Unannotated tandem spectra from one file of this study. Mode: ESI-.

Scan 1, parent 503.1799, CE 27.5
dominant [over 50%] at m/z 96.9598.
minor [4 to 15%] at m/z 191.0559.
trace [up to 4%] at m/z 78.9589.

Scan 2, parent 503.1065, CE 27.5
dominant [over 50%] at m/z 96.9600.
minor [4 to 15%] at m/z 78.9589,191.0561.
trace [up to 4%] at m/z 79.9571.

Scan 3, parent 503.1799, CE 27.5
dominant [over 50%] at m/z 96.9600.
minor [4 to 15%] at m/z 78.9589.

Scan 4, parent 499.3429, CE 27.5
dominant [over 50%] at m/z 59.0138.
minor [4 to 15%] at m/z 92.1099.
trace [up to 4%] at m/z 61.9882.

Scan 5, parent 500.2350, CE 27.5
dominant [over 50%] at m/z 61.9883.
trace [up to 4%] at m/z 59.0138.

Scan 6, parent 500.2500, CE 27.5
dominant [over 50%] at m/z 61.9882.
trace [up to 4%] at m/z 59.0137.

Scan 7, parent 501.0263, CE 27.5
dominant [over 50%] at m/z 59.0138,217.0028.
major [15 to 50%] at m/z 174.9922,201.0255,359.0147.
trace [up to 4%] at m/z 132.9820,157.0355.

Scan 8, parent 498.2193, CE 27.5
dominant [over 50%] at m/z 61.9882.
trace [up to 4%] at m/z 59.0137,191.0560.

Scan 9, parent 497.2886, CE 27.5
dominant [over 50%] at m/z 59.0138,92.8803,114.0233,147.8233,191.0566,195.9478,415.1276,497.2896.
major [15 to 50%] at m/z 78.9592.

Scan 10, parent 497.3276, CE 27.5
dominant [over 50%] at m/z 59.0138.

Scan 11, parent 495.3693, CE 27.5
dominant [over 50%] at m/z 59.0137.
trace [up to 4%] at m/z 191.0564.

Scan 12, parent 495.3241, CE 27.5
dominant [over 50%] at m/z 61.9883,92.1011,119.9818,164.8607,196.1194.

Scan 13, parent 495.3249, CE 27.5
dominant [over 50%] at m/z 61.9882.
major [15 to 50%] at m/z 50.0661,59.0136,63.8856,82.0416,159.9157,191.0550,242.9307.

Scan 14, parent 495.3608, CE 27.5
dominant [over 50%] at m/z 52.9347,72.0157,125.1415,194.1164,246.2724,269.0446,283.1294,340.0449,349.3371.

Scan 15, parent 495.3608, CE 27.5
dominant [over 50%] at m/z 92.1023.
major [15 to 50%] at m/z 63.9744,301.8105,397.9002,404.1840,406.0692,440.7353,443.8565.

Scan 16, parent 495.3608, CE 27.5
dominant [over 50%] at m/z 54.0816,59.0139,61.9883,75.0456,161.9704,237.9613,413.3370.

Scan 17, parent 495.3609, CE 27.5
dominant [over 50%] at m/z 92.1016.
major [15 to 50%] at m/z 59.0137,61.9883,84.9293,88.0169,111.0875,150.9563,182.1315,367.1956.

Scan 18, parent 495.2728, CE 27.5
dominant [over 50%] at m/z 51.7301,58.2070,106.4366,116.8924,123.8422,146.4991,317.7375.

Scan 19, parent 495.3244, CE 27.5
dominant [over 50%] at m/z 61.9883.
major [15 to 50%] at m/z 99.0708,117.9930,481.8823,495.3310.

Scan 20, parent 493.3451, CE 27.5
dominant [over 50%] at m/z 279.2312,311.1689.
major [15 to 50%] at m/z 238.9346.
minor [4 to 15%] at m/z 61.9880,208.0054,270.8979,385.6523.

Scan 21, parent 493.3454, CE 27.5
dominant [over 50%] at m/z 59.0138,61.9885,62.5202,75.5882,76.5644,165.0534.

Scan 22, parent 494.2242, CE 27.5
dominant [over 50%] at m/z 61.9883.
trace [up to 4%] at m/z 59.0138.

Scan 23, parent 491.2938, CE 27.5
dominant [over 50%] at m/z 362.1718.
major [15 to 50%] at m/z 361.1672.
minor [4 to 15%] at m/z 59.0140,61.9883,63.9624,71.9661,132.0874,133.0651,135.0452,347.1844,401.9506,421.4360.

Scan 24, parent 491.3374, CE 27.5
dominant [over 50%] at m/z 59.0137.

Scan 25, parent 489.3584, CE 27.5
dominant [over 50%] at m/z 489.3587.
trace [up to 4%] at m/z 60.9931,116.3032,167.9260.

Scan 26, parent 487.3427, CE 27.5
dominant [over 50%] at m/z 487.3427.

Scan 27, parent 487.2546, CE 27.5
dominant [over 50%] at m/z 59.0138.
minor [4 to 15%] at m/z 54.0379,55.0230,115.9320,289.1791.

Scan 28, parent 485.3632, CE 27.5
dominant [over 50%] at m/z 485.3670.
trace [up to 4%] at m/z 110.1096,155.0350,331.6905,349.0870,441.3343,441.7927,451.3230.

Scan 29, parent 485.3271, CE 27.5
dominant [over 50%] at m/z 485.3272.
trace [up to 4%] at m/z 116.9926,117.9894,222.9400.

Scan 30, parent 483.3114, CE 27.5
dominant [over 50%] at m/z 255.2329.
major [15 to 50%] at m/z 152.9957.
minor [4 to 15%] at m/z 59.0139,78.9589.
trace [up to 4%] at m/z 256.2376.

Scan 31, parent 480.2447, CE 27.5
dominant [over 50%] at m/z 61.9883.
trace [up to 4%] at m/z 59.0138.

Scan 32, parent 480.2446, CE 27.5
dominant [over 50%] at m/z 61.9882.

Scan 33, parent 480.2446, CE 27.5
dominant [over 50%] at m/z 61.9882.

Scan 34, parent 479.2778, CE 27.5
dominant [over 50%] at m/z 279.2325.
major [15 to 50%] at m/z 95.1248,279.1174,286.1929.

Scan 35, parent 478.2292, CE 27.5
dominant [over 50%] at m/z 61.9882.
trace [up to 4%] at m/z 59.0137.

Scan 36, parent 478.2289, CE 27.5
dominant [over 50%] at m/z 61.9882.
minor [4 to 15%] at m/z 59.0138.

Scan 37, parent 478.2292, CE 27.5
dominant [over 50%] at m/z 61.9882.
trace [up to 4%] at m/z 59.0137.

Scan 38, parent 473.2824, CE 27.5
dominant [over 50%] at m/z 59.0137,107.8754,277.2170,308.7996,345.7168.

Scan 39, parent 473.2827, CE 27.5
dominant [over 50%] at m/z 50.0135,50.0386,61.9882,103.9414,391.1880.

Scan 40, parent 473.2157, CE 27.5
dominant [over 50%] at m/z 59.0137.
minor [4 to 15%] at m/z 473.2172.

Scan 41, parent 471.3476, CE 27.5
dominant [over 50%] at m/z 471.3480.

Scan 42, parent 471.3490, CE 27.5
dominant [over 50%] at m/z 471.3478.

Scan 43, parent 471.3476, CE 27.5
dominant [over 50%] at m/z 471.3479.
minor [4 to 15%] at m/z 453.3362.
trace [up to 4%] at m/z 92.1081.

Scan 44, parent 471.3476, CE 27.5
dominant [over 50%] at m/z 471.3483.

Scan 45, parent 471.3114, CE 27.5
dominant [over 50%] at m/z 471.3083.
major [15 to 50%] at m/z 393.2799,409.3108.
minor [4 to 15%] at m/z 71.0501,427.3224,453.2971.
trace [up to 4%] at m/z 54.0622,59.0137,92.1006,108.8723,173.8589,189.1275,257.1176,309.2224,321.2188.

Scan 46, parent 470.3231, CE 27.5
dominant [over 50%] at m/z 61.9883.

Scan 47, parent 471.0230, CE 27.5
dominant [over 50%] at m/z 116.9285.
major [15 to 50%] at m/z 191.0559.
minor [4 to 15%] at m/z 99.9257.
trace [up to 4%] at m/z 71.0139,85.0296,93.0346,96.9601,173.0452,391.0121,411.1870.

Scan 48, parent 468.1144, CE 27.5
dominant [over 50%] at m/z 61.9882.

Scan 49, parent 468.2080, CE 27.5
dominant [over 50%] at m/z 61.9882.
minor [4 to 15%] at m/z 59.0138.
trace [up to 4%] at m/z 408.2211.

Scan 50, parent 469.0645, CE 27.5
dominant [over 50%] at m/z 96.9599.
minor [4 to 15%] at m/z 191.0560,371.0980.

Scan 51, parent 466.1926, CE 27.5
dominant [over 50%] at m/z 61.9882.

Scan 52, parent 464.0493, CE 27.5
dominant [over 50%] at m/z 96.9599.
minor [4 to 15%] at m/z 160.0402.
trace [up to 4%] at m/z 168.0061,169.0130,366.0830.

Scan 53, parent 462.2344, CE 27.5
dominant [over 50%] at m/z 61.9883.

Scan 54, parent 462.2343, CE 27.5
dominant [over 50%] at m/z 61.9883.

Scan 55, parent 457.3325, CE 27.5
dominant [over 50%] at m/z 457.3324.
trace [up to 4%] at m/z 59.0139,61.0217,439.3206.

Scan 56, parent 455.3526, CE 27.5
dominant [over 50%] at m/z 455.3530.

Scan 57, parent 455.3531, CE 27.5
dominant [over 50%] at m/z 455.3533.
trace [up to 4%] at m/z 239.7607,259.9847,291.1850.

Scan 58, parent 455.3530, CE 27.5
dominant [over 50%] at m/z 455.3531.
minor [4 to 15%] at m/z 227.2015.

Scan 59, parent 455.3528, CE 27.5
dominant [over 50%] at m/z 455.3530.
trace [up to 4%] at m/z 92.1086.

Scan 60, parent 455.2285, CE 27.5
dominant [over 50%] at m/z 59.0138.

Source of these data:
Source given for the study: Nerium oleander
MS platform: Q Exactive
Title: Reference metabolome of Nerium oleander, several tissues, redundant spectra removed
